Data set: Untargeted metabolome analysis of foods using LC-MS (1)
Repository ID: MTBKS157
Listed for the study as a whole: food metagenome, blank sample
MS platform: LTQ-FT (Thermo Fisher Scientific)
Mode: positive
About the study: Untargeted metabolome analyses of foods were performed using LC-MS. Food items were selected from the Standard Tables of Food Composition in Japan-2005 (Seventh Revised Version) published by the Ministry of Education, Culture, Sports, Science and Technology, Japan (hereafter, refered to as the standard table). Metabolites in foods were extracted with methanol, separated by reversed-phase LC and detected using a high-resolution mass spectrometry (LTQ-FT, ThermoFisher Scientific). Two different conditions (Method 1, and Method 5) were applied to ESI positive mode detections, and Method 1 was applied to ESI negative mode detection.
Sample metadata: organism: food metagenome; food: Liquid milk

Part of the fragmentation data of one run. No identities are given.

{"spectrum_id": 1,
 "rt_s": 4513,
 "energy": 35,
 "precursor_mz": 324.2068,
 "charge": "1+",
 "msms": [[268.241, 100]]}

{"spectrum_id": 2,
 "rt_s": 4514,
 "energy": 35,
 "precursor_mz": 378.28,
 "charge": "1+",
 "msms": [[143.125, 62], [144.966, 94], [149.092, 68], [182.948, 100], [215.014, 48], [277.147, 65], [288.712, 51], [308.129, 36], [342.672, 58], [357.234, 55]]}

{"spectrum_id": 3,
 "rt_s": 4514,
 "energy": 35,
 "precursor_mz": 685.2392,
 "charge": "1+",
 "msms": [[208.615, 100], [667.642, 37]]}

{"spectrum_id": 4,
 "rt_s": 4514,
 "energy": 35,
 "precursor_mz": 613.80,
 "msms": [[433.197, 9], [455.327, 14], [542.225, 10], [595.082, 100]]}

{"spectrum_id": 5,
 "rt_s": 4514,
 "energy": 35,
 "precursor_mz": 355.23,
 "msms": [[223.016, 4], [314.065, 12], [337.325, 100]]}

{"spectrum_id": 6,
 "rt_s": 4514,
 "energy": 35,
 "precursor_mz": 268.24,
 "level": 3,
 "msms": [[183.972, 3], [212.115, 100], [252.195, 9]]}

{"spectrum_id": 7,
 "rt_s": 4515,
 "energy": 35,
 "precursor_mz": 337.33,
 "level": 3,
 "msms": [[145.124, 45], [149.239, 38], [161.047, 31], [195.051, 60], [243.148, 36], [253.334, 27], [293.279, 49], [295.153, 25], [301.282, 57], [319.397, 100]]}

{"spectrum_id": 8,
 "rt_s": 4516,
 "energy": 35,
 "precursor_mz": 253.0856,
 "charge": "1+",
 "msms": [[129.098, 6], [149.082, 7], [150.979, 100], [151.980, 4], [161.168, 6], [181.103, 12], [207.265, 15], [225.133, 12], [235.124, 40], [238.173, 15]]}

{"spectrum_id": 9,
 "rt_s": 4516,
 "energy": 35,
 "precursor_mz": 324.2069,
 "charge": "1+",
 "msms": [[268.169, 100]]}

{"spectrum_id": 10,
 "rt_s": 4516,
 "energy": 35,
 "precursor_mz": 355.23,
 "msms": [[159.144, 3], [210.999, 5], [225.001, 4], [313.709, 33], [337.286, 100], [345.701, 5]]}

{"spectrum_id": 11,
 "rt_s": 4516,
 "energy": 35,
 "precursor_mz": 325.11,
 "msms": [[137.104, 5], [211.945, 8], [268.184, 57], [269.234, 100], [283.225, 3], [289.161, 14], [307.186, 20], [315.861, 7]]}

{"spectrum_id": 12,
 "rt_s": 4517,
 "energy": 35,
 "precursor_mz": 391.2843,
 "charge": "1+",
 "msms": [[148.928, 86], [150.032, 84], [191.071, 14], [279.228, 18], [280.017, 100], [343.196, 59], [351.260, 37], [360.974, 34], [364.189, 12], [375.437, 39]]}

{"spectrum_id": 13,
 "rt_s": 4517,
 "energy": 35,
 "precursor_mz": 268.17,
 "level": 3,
 "msms": [[212.050, 100], [252.134, 5]]}

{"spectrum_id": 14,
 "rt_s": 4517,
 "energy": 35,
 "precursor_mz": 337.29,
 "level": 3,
 "msms": [[159.170, 38], [180.869, 33], [195.146, 94], [204.884, 21], [241.155, 16], [243.307, 33], [261.111, 51], [283.475, 19], [293.262, 29], [319.346, 100]]}

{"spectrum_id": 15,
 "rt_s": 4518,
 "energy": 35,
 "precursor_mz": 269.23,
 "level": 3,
 "msms": [[212.097, 17], [213.171, 100], [252.959, 6]]}

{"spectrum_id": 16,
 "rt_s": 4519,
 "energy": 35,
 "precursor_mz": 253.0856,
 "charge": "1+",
 "msms": [[129.053, 9], [150.930, 100], [151.967, 10], [167.088, 10], [207.234, 8], [217.126, 11], [224.993, 18], [235.138, 37], [238.172, 31], [239.176, 7]]}

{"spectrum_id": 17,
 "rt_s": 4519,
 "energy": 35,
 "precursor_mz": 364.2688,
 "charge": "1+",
 "msms": [[126.893, 30], [163.865, 17], [209.086, 27], [213.093, 35], [305.138, 98], [319.185, 24], [346.411, 100], [347.169, 70], [354.678, 20], [355.813, 24]]}

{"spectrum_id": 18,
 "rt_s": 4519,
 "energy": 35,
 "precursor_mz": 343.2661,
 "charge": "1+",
 "msms": [[307.155, 3], [325.234, 100]]}

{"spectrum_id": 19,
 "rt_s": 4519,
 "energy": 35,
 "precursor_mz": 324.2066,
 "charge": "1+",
 "msms": [[268.196, 100]]}

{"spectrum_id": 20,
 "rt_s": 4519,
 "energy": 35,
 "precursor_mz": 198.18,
 "msms": [[68.902, 38], [81.014, 49], [83.066, 43], [95.028, 69], [97.061, 100], [114.146, 53], [138.978, 23], [157.044, 60], [162.050, 14], [179.800, 74]]}

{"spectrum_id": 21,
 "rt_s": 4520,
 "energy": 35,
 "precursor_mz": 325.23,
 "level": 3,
 "msms": [[134.963, 9], [144.997, 8], [149.082, 7], [170.946, 30], [185.117, 13], [211.303, 8], [228.963, 8], [247.294, 43], [264.097, 7], [307.298, 100]]}

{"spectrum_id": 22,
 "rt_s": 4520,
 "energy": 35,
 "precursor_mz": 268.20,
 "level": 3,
 "msms": [[212.048, 100], [252.232, 9]]}

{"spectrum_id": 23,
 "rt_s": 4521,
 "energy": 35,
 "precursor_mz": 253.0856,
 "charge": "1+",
 "msms": [[151.014, 100], [152.061, 16], [167.153, 6], [177.198, 5], [180.984, 13], [197.039, 13], [217.011, 7], [225.283, 7], [235.225, 57], [238.156, 25]]}

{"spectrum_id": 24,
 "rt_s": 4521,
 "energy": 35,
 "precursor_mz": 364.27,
 "msms": [[147.067, 66], [161.099, 30], [205.227, 14], [211.119, 48], [225.107, 14], [322.949, 26], [326.960, 28], [346.120, 69], [347.247, 100], [355.351, 25]]}

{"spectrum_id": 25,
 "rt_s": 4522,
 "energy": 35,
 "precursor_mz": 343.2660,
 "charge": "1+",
 "msms": [[307.353, 5], [325.291, 100]]}

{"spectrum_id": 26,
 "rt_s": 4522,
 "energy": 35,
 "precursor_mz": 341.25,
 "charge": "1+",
 "msms": [[157.935, 5], [191.015, 3], [205.151, 3], [296.259, 3], [305.157, 7], [323.383, 100]]}

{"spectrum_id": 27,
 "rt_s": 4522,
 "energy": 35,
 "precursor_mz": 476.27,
 "msms": [[161.123, 5], [172.995, 4], [192.848, 6], [335.292, 97], [361.774, 8], [398.065, 5], [415.267, 4], [423.234, 4], [458.263, 100], [458.953, 7]]}

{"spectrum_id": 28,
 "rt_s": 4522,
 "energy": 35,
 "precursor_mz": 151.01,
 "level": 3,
 "msms": [[107.214, 100]]}

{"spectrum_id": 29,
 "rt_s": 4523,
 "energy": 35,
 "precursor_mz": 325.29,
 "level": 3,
 "msms": [[108.933, 15], [171.009, 26], [183.128, 35], [194.895, 17], [210.921, 15], [238.919, 13], [247.312, 50], [288.968, 9], [305.257, 11], [307.257, 100]]}

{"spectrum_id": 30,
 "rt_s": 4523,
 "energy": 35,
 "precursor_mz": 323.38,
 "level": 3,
 "msms": [[95.241, 18], [106.524, 27], [143.068, 21], [169.068, 27], [196.920, 31], [223.059, 18], [245.328, 100], [247.174, 39], [287.256, 34], [305.203, 78]]}
